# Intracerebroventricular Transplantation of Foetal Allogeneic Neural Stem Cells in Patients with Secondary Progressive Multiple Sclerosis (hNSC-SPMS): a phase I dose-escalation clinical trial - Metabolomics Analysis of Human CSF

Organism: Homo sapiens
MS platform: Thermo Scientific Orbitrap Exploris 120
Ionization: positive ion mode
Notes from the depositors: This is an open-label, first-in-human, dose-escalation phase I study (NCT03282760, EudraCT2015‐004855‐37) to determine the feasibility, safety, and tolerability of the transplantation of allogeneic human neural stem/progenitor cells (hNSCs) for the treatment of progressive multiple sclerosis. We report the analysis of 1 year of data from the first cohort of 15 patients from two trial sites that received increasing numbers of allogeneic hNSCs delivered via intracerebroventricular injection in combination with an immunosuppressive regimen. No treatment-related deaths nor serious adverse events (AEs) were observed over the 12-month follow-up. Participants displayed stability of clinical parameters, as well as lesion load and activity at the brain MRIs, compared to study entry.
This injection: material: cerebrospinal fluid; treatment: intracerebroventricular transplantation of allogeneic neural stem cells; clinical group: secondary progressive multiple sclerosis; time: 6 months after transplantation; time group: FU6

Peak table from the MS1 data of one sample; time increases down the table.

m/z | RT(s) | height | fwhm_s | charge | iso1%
239.2006 | 259 | 4.1e4 | 11 | - | -
112.5198 | 260 | 1.2e5 | 9 | - | -
91.0087 | 260 | 4.0e4 | 7 | - | -
107.5175 | 260 | 4.9e4 | 22 | - | -
119.0294 | 261 | 5.5e4 | 2 | - | -
98.0162 | 261 | 4.5e4 | 6 | - | -
114.0171 | 261 | 4.5e4 | 8 | - | -
102.5529 | 261 | 4.2e4 | 9 | - | -
101.0118 | 261 | 5.2e4 | 10 | - | -
430.0887 | 262 | 4.1e4 | 7 | - | -
365.1935 | 262 | 4.8e4 | 5 | - | -
109.5155 | 263 | 4.4e4 | 20 | - | -
98.0162 | 264 | 4.3e4 | 4 | - | -
747.1527 | 264 | 4.2e4 | 33 | - | -
112.5197 | 265 | 8.4e4 | 2 | - | -
102.5093 | 267 | 6.0e4 | 7 | - | -
172.0968 | 267 | 4.3e4 | 19 | - | -
171.1379 | 268 | 4.1e4 | 25 | - | -
131.5336 | 269 | 3.9e4 | 2 | - | -
298.0862 | 269 | 4.2e4 | 20 | - | -
158.1652 | 270 | 4.2e4 | 6 | - | -
119.0295 | 270 | 5.8e4 | 28 | - | -
155.9934 | 271 | 4.6e4 | 3 | - | -
98.0161 | 271 | 4.8e4 | 4 | - | -
112.5197 | 272 | 6.0e4 | 2 | - | -
101.0117 | 272 | 4.3e4 | 2 | - | -
112.5191 | 274 | 5.5e4 | 3 | - | -
112.5197 | 277 | 4.2e4 | 3 | - | -
105.0164 | 279 | 4.7e4 | 16 | - | -
106.5203 | 279 | 4.1e4 | 6 | - | -
112.5198 | 280 | 5.1e4 | 7 | - | -
155.9935 | 280 | 4.0e4 | 5 | - | -
98.0162 | 282 | 5.3e4 | 11 | - | -
333.0473 | 284 | 4.4e4 | 5 | - | -
259.0286 | 285 | 4.2e4 | 14 | - | -
112.5195 | 288 | 4.4e4 | 5 | - | -
